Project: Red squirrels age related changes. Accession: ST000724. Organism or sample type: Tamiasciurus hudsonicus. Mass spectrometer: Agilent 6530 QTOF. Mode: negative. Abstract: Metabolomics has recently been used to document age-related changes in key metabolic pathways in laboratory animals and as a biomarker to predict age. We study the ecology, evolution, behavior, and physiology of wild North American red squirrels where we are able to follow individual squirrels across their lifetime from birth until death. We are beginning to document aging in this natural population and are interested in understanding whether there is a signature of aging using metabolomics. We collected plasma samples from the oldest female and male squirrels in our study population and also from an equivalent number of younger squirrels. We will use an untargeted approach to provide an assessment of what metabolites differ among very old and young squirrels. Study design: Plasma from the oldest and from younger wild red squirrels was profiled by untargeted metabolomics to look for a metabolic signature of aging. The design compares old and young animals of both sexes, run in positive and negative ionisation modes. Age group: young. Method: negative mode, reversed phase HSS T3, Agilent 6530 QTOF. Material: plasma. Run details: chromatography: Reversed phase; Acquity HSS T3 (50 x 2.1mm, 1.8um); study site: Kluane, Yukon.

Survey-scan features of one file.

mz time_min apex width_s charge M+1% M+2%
712.528 25.05 5.5e3 4 1 50 -
773.536 25.05 1.5e3 12 - - -
778.545 25.06 1.2e3 4 1 78 -
922.580 25.08 4.8e3 4 1 55 18
940.536 25.09 1.8e3 4 1 56 25
834.531 25.10 3.4e3 4 1 55 -
866.469 25.11 1.6e3 4 1 61 -
739.540 25.12 2.6e3 6 - - -
762.543 25.14 5.9e3 5 1 50 25
776.557 25.14 2.6e3 10 1 61 26
816.558 25.15 3.1e3 5 1 59 -
842.469 25.19 2.5e3 4 1 56 -
134.892 25.19 2.6e3 8 1 13 -
842.464 25.19 2.4e3 5 1 59 -
916.539 25.20 3.2e3 11 1 61 -
770.571 25.20 1.5e3 4 - - -
780.556 25.20 1.4e3 6 - - -
810.529 25.21 4.6e3 5 1 51 -
800.622 25.21 2.0e3 5 1 51 -
642.568 25.21 1.8e3 9 1 56 -
625.461 25.22 6.0e3 5 1 41 41
132.942 25.22 1.4e3 10 - - -
636.489 25.23 1.8e3 4 1 29 -
844.573 25.23 1.2e3 5 1 59 -
922.581 25.23 1.2e3 9 1 44 -
635.489 25.24 5.3e3 5 1 34 10
888.562 25.24 3.5e3 13 1 42 -
883.588 25.24 2.0e3 4 - - -
826.585 25.24 1.2e3 8 1 56 -
948.594 25.24 3.9e3 5 1 58 27
966.562 25.24 3.0e3 11 1 56 24
960.547 25.24 1.3e3 8 1 60 25
826.598 25.24 1.3e3 6 1 54 -
764.576 25.25 3.2e3 6 1 41 -
870.579 25.25 2.7e3 6 1 65 73
132.940 25.26 1.6e3 7 - - -
134.864 25.26 1.5e3 7 - - -
115.956 25.27 1.4e3 20 - - -
709.507 25.28 1.5e3 5 1 51 -
860.543 25.28 1.5e3 6 - - -
788.580 25.28 1.2e3 7 1 49 -
833.553 25.29 2.1e3 3 - - -
699.477 25.29 1.3e3 5 - - -
730.541 25.29 4.1e3 5 1 54 15
85.947 25.29 1.5e3 10 - - -
808.564 25.30 4.1e3 7 1 48 62
769.555 25.30 3.2e3 6 - - -
218.953 25.30 2.7e3 4 - - -
886.577 25.31 6.0e3 6 1 77 -
714.544 25.31 2.7e3 5 1 57 -
802.590 25.31 2.4e3 7 1 65 -
926.603 25.31 1.6e3 5 - - -
164.925 25.31 1.2e3 8 - - -
904.538 25.32 1.5e3 8 1 52 -
954.564 25.33 1.8e3 7 1 57 -
362.946 25.34 3.2e3 13 - - -
231.931 25.34 2.8e3 52 - - -
203.972 25.34 2.3e3 32 - - -
102.945 25.34 1.7e3 13 - - -
876.551 25.34 1.4e3 8 1 68 73
948.576 25.34 1.3e3 3 - - -
180.972 25.34 1.3e3 33 - - -
226.978 25.34 1.3e3 21 - - -
840.609 25.34 1.3e3 14 - - -
956.547 25.34 1.2e3 8 1 53 51
862.577 25.35 2.9e3 7 1 49 -
456.218 25.35 1.7e3 7 - - -
428.187 25.35 1.6e3 6 1 32 -
207.924 25.35 1.6e3 6 - - -
860.554 25.35 1.5e3 6 - - -
242.943 25.35 1.2e3 35 - - -
889.565 25.36 1.3e3 3 - - -
198.930 25.36 1.3e3 12 - - -
153.868 25.37 2.1e3 7 - - -
910.528 25.37 1.2e3 4 1 47 -
155.865 25.37 1.2e3 6 - - -
205.840 25.37 1.2e3 5 - - -
842.535 25.38 2.8e3 5 1 59 -
833.523 25.38 2.1e3 9 - - -
207.835 25.38 1.1e3 4 - - -
381.372 25.39 1.5e3 4 - - -
892.602 25.39 1.2e3 5 1 56 -
845.600 25.39 1.4e3 5 - - -
982.552 25.39 1.2e3 12 1 65 -
992.581 25.40 3.4e3 14 1 60 -
218.955 25.40 2.9e3 53 - - -
780.564 25.40 1.8e3 6 1 63 -
915.569 25.40 1.7e3 14 - - -
859.592 25.41 4.4e3 7 - - -
675.477 25.41 2.8e3 4 1 51 45
764.559 25.41 1.2e3 5 1 66 -
685.504 25.42 3.2e3 4 1 51 -
102.942 25.42 1.7e3 6 - - -
986.562 25.42 1.7e3 9 - - -
715.575 25.42 1.4e3 5 - - -
793.597 25.43 4.0e3 6 1 52 42
862.565 25.43 2.1e3 7 - - -
134.864 25.43 1.6e3 5 - - -
796.597 25.43 1.4e3 3 - - -
883.541 25.43 1.3e3 13 1 55 -
942.555 25.44 3.2e3 12 1 66 38
623.490 25.44 1.6e3 3 - - -
738.537 25.44 1.4e3 6 1 40 42
103.937 25.44 1.2e3 6 - - -
702.545 25.44 2.8e3 5 1 49 -
836.550 25.44 1.6e3 9 - - -
756.556 25.44 1.4e3 5 - - -
613.461 25.44 1.3e3 4 - - -
871.614 25.45 3.2e3 7 1 54 -
636.558 25.45 3.2e3 5 1 54 -
914.567 25.45 3.0e3 15 - - -
863.567 25.45 1.2e3 4 1 44 24
881.609 25.47 2.3e3 5 - - -
626.527 25.47 1.9e3 6 1 50 40
838.596 25.48 3.9e3 6 1 59 -
833.515 25.49 1.8e3 5 - - -
744.432 25.49 1.5e3 5 - - -
850.472 25.51 3.5e3 5 1 65 32
923.503 25.52 1.5e3 6 - - -
340.204 25.52 1.5e3 24 - - -
880.495 25.52 1.3e3 4 - - -
602.528 25.53 4.7e3 4 1 36 37
886.527 25.53 2.9e3 6 - - -
698.503 25.53 1.8e3 4 1 68 20
936.587 25.53 1.5e3 5 1 52 -
888.556 25.53 1.3e3 5 - - -
868.607 25.54 4.6e3 5 1 59 22
612.557 25.54 3.2e3 5 1 44 18
809.509 25.54 1.4e3 5 1 81 37
781.556 25.54 1.3e3 6 1 75 -
780.555 25.54 1.9e3 5 1 64 -
860.556 25.54 1.5e3 12 - - -
874.578 25.55 3.8e3 6 1 48 -
864.599 25.55 2.3e3 8 1 55 -
892.539 25.55 1.2e3 10 1 44 -
796.559 25.56 3.0e3 7 1 46 44
814.598 25.56 2.2e3 5 1 57 -
833.524 25.57 1.5e3 4 - - -
597.304 25.58 1.7e3 16 - - -
804.608 25.58 1.6e3 6 - - -
862.536 25.59 2.9e3 6 1 56 -
883.612 25.59 2.1e3 2 - - -
155.865 25.59 2.0e3 13 - - -
835.578 25.59 1.8e3 6 - - -
827.478 25.59 1.2e3 7 - - -
882.621 25.59 3.9e3 9 - - -
913.591 25.59 2.6e3 7 - - -
912.592 25.60 5.3e3 6 1 52 -
784.505 25.60 2.3e3 5 1 43 49
836.594 25.60 2.0e3 3 - - -
885.567 25.60 1.5e3 10 - - -
834.575 25.61 4.2e3 5 - - -
930.538 25.61 1.8e3 7 1 65 -
883.617 25.62 2.6e3 5 - - -
756.554 25.62 2.2e3 5 1 48 -
902.565 25.62 1.7e3 6 - - -
860.540 25.62 1.7e3 18 - - -
980.579 25.62 1.6e3 6 1 64 -
601.460 25.62 1.5e3 5 - - -
950.599 25.62 1.2e3 7 - - -
846.601 25.63 5.3e3 5 - - -
914.577 25.64 2.0e3 7 - - -
153.868 25.64 2.7e3 13 - - -
992.579 25.64 2.0e3 4 - - -
207.924 25.64 1.6e3 9 - - -
456.219 25.65 1.4e3 11 - - -
205.840 25.65 1.2e3 6 - - -
710.503 25.66 1.9e3 5 1 64 -
102.954 25.66 1.8e3 6 - - -
898.581 25.66 1.6e3 8 1 57 -
348.948 25.66 1.5e3 9 - - -
255.232 25.66 1.2e3 11 - - -
614.529 25.67 5.9e3 5 1 41 46
908.600 25.67 3.0e3 4 1 64 22
831.599 25.67 1.9e3 11 - - -
110.976 25.67 1.9e3 32 - - -
888.560 25.67 1.8e3 22 - - -
624.558 25.69 5.7e3 6 1 51 12
102.933 25.69 1.9e3 6 - - -
958.555 25.69 1.4e3 5 - - -
810.525 25.69 1.2e3 5 1 52 -
820.551 25.69 4.3e3 6 1 51 -
890.567 25.69 3.4e3 16 - - -
969.584 25.69 1.9e3 14 1 53 -
962.567 25.69 1.7e3 13 1 61 27
892.566 25.70 1.6e3 14 1 48 -
226.977 25.70 1.4e3 16 - - -
829.642 25.71 2.1e3 7 - - -
85.947 25.71 1.3e3 14 - - -
852.487 25.71 1.3e3 5 1 57 -
824.580 25.72 6.5e3 9 1 46 15
147.927 25.72 2.3e3 8 - - -
159.947 25.72 1.9e3 19 - - -
859.539 25.73 2.9e3 18 - - -
103.937 25.73 1.3e3 7 - - -
918.553 25.74 4.3e3 10 1 63 26
990.751 25.74 2.1e3 6 1 59 27
509.289 25.74 1.9e3 8 - - -
714.544 25.74 2.9e3 4 1 40 35
813.544 25.75 1.3e3 8 - - -
794.567 25.76 2.3e3 5 1 53 -
884.599 25.76 2.0e3 11 - - -
904.546 25.76 1.4e3 13 - - -
844.489 25.76 1.2e3 4 - - -
102.942 25.77 2.0e3 5 - - -
226.980 25.77 1.2e3 4 - - -
902.594 25.78 3.1e3 10 - - -
812.541 25.78 2.6e3 7 - - -
828.490 25.78 2.2e3 5 1 65 -
885.580 25.79 1.5e3 11 1 52 -
986.545 25.79 1.2e3 16 - - -
796.550 25.79 6.4e3 6 1 47 17
968.581 25.79 3.7e3 14 - - -
173.958 25.81 4.3e3 25 - - -
891.571 25.81 1.8e3 15 - - -
864.538 25.82 1.6e3 6 1 53 -
487.306 25.82 1.4e3 42 - - -
786.518 25.82 1.2e3 7 1 63 77
923.645 25.83 3.5e3 6 1 64 22
845.631 25.84 2.9e3 7 - - -
830.595 25.84 1.9e3 22 - - -
847.622 25.84 1.4e3 4 - - -
164.914 25.84 1.3e3 7 - - -
866.627 25.84 1.6e3 6 1 49 25
805.633 25.84 1.5e3 8 - - -
941.606 25.84 1.4e3 5 - - -
991.635 25.84 1.4e3 4 1 69 -
778.576 25.89 6.0e3 6 1 57 18
348.955 25.89 1.6e3 9 - - -
820.570 25.92 1.2e3 10 - - -
861.570 25.93 2.4e3 15 1 48 -
885.614 25.93 2.1e3 6 1 64 -
395.389 25.93 1.9e3 5 1 28 -
817.642 25.94 6.2e3 7 1 50 18
870.624 25.94 2.6e3 9 1 60 33
770.570 25.94 1.6e3 18 1 55 -
340.204 25.95 1.6e3 39 - - -
807.612 25.95 1.4e3 10 - - -
752.343 25.95 1.2e3 5 1 53 101
637.505 25.96 2.7e3 6 1 51 -
102.934 25.97 2.8e3 6 - - -
102.954 25.97 2.0e3 6 - - -
363.947 25.97 1.3e3 20 - - -
848.595 25.99 5.3e3 14 1 65 51
994.597 25.99 3.4e3 10 1 55 26
917.583 25.99 2.0e3 17 - - -
456.218 25.99 1.7e3 20 - - -
988.576 25.99 1.2e3 16 - - -
362.947 26.00 2.7e3 24 - - -
944.570 26.00 2.5e3 11 1 62 -
764.558 26.00 1.7e3 6 1 58 27
195.812 26.00 1.5e3 13 - - -
916.584 26.02 2.7e3 17 - - -
207.923 26.02 2.7e3 23 - - -
164.920 26.02 1.9e3 5 - - -
192.928 26.02 1.8e3 134 - - -
348.953 26.02 1.7e3 9 - - -
197.808 26.02 1.4e3 29 - - -
428.187 26.02 1.4e3 23 1 37 -
883.613 26.02 1.4e3 5 - - -
162.839 26.02 1.3e3 20 - - -
882.625 26.03 2.0e3 6 - - -
180.972 26.03 1.5e3 70 - - -
201.888 26.03 1.2e3 18 - - -
984.568 26.04 1.7e3 13 1 66 -
888.570 26.05 1.5e3 26 - - -
794.565 26.05 1.4e3 7 1 54 -
184.909 26.05 1.3e3 19 - - -
352.918 26.07 1.5e3 32 - - -
843.656 26.08 3.9e3 7 1 50 -
850.607 26.08 1.9e3 7 - - -
138.898 26.08 1.2e3 10 - - -
221.905 26.08 1.2e3 11 - - -
159.947 26.09 1.9e3 38 - - -
677.494 26.09 1.6e3 6 1 56 64
911.643 26.09 1.3e3 8 1 55 -
660.571 26.11 3.8e3 6 1 43 41
842.627 26.11 1.7e3 7 - - -
182.899 26.11 1.3e3 14 - - -
754.573 26.12 3.3e3 10 1 47 -
822.575 26.12 1.4e3 11 - - -
756.547 26.14 7.4e3 7 1 52 18
818.629 26.14 3.4e3 6 1 55 50
914.603 26.14 3.0e3 6 1 63 -
102.953 26.14 2.7e3 7 - - -
101.024 26.14 2.7e3 23 - - -
828.655 26.14 2.6e3 5 1 52 -
670.600 26.14 1.8e3 8 - - -
226.978 26.15 1.5e3 37 - - -
174.879 26.16 1.2e3 13 - - -
477.305 26.19 1.4e3 30 - - -
778.361 26.19 1.5e3 8 1 45 96
339.200 26.21 6.7e3 61 - - -
717.440 26.22 2.6e3 6 1 57 23
792.612 26.23 1.8e3 6 1 48 -
884.632 26.24 1.7e3 12 - - -
230.872 26.25 1.3e3 10 - - -
940.618 26.27 1.9e3 6 1 61 47
844.652 26.28 3.4e3 6 1 44 -
854.668 26.28 2.0e3 4 1 73 -
786.518 26.28 1.2e3 4 1 54 48
778.575 26.28 1.2e3 9 1 53 45
846.627 26.29 5.7e3 7 1 63 23
796.552 26.29 2.6e3 6 1 53 18
836.596 26.29 1.3e3 8 1 50 51
289.919 26.29 1.9e3 16 1 30 -
864.540 26.29 1.4e3 7 1 45 -
782.564 26.30 4.2e3 6 1 51 24
102.942 26.30 3.1e3 12 - - -
686.587 26.30 1.6e3 5 - - -
218.957 26.32 1.3e3 8 - - -
149.918 26.32 1.2e3 20 - - -
174.882 26.33 1.2e3 13 - - -
862.554 26.36 1.3e3 23 - - -
230.872 26.37 2.1e3 9 - - -
303.899 26.37 1.6e3 31 - - -
200.859 26.38 2.2e3 14 - - -
199.849 26.38 1.2e3 22 - - -
284.877 26.39 1.6e3 10 1 24 -
188.903 26.39 1.4e3 34 - - -
183.856 26.39 1.4e3 17 - - -
259.872 26.40 1.3e3 13 - - -
249.844 26.40 1.2e3 21 - - -
278.874 26.42 1.4e3 8 - - -
201.887 26.42 1.3e3 24 - - -
184.904 26.42 1.1e3 10 - - -
132.872 26.43 1.2e3 6 - - -
887.579 26.45 2.2e3 8 - - -
221.904 26.45 1.3e3 22 - - -
818.627 26.49 4.9e3 8 1 52 21
917.605 26.50 3.2e3 7 1 63 28
886.614 26.50 1.6e3 7 - - -
961.612 26.50 1.4e3 7 - - -
834.655 26.50 1.2e3 4 - - -
821.631 26.50 7.0e3 7 1 54 48
967.633 26.50 3.8e3 7 1 59 23
889.616 26.50 3.6e3 8 1 50 48
888.572 26.50 1.4e3 45 - - -
798.563 26.51 2.8e3 6 1 42 -
957.605 26.51 2.0e3 8 1 67 49
860.538 26.52 1.5e3 19 - - -
985.591 26.52 1.3e3 7 1 75 42
866.555 26.52 1.2e3 7 1 56 -
102.940 26.55 3.0e3 9 - - -
255.233 26.55 1.4e3 137 - - -
115.955 26.57 1.6e3 73 - - -
226.978 26.57 1.6e3 67 - - -
102.933 26.58 3.1e3 7 - - -
102.953 26.58 2.2e3 7 - - -
750.538 26.58 1.4e3 6 1 53 -
654.559 26.59 1.4e3 7 1 63 48
184.911 26.59 1.3e3 5 - - -
834.624 26.60 2.7e3 6 - - -
362.946 26.60 2.3e3 20 - - -
138.897 26.60 1.2e3 3 - - -
984.625 26.61 1.5e3 8 - - -
173.958 26.62 3.6e3 25 - - -
640.589 26.63 2.9e3 6 1 46 -
987.632 26.63 1.7e3 9 - - -
985.616 26.63 1.4e3 10 1 51 -
835.627 26.63 1.2e3 8 1 47 -
428.188 26.63 1.2e3 19 - - -
173.927 26.64 6.5e3 36 - - -
630.560 26.64 4.9e3 5 1 50 41
993.651 26.64 4.7e3 8 1 64 25
943.622 26.64 4.2e3 7 1 65 27
726.536 26.64 3.9e3 6 1 59 24
983.619 26.64 2.6e3 9 - - -
915.633 26.65 4.2e3 8 1 55 56
242.943 26.65 1.4e3 101 - - -
159.947 26.67 2.0e3 36 - - -
800.570 26.69 1.2e3 8 1 64 50
182.900 26.69 1.2e3 71 - - -
971.661 26.70 2.5e3 7 1 78 -
680.575 26.71 4.1e3 7 1 45 39
690.605 26.71 1.7e3 6 1 55 -
138.893 26.71 1.4e3 6 - - -
674.586 26.72 5.4e3 10 1 58 -
173.930 26.72 5.0e3 11 - - -
776.550 26.72 4.8e3 6 1 62 24
164.923 26.72 1.9e3 34 - - -
832.645 26.73 3.7e3 7 1 53 52
928.621 26.73 3.2e3 8 1 68 32
684.613 26.73 2.8e3 10 1 50 -
842.672 26.74 2.7e3 6 1 44 -
676.585 26.75 2.6e3 9 1 38 12
773.563 26.76 1.1e3 12 - - -
184.909 26.77 1.4e3 44 - - -
639.520 26.79 1.9e3 7 1 47 -
174.882 26.81 1.4e3 6 - - -
479.320 26.81 1.2e3 9 - - -
652.588 26.83 2.0e3 7 1 54 18
738.535 26.84 5.4e3 7 1 59 21
642.560 26.84 4.7e3 7 1 51 44
860.635 26.85 3.8e3 11 - - -
861.625 26.85 2.1e3 8 - - -
102.953 26.86 2.5e3 6 - - -
138.896 26.86 1.5e3 14 - - -
184.911 26.90 1.3e3 3 - - -
679.508 26.90 1.3e3 6 1 55 61
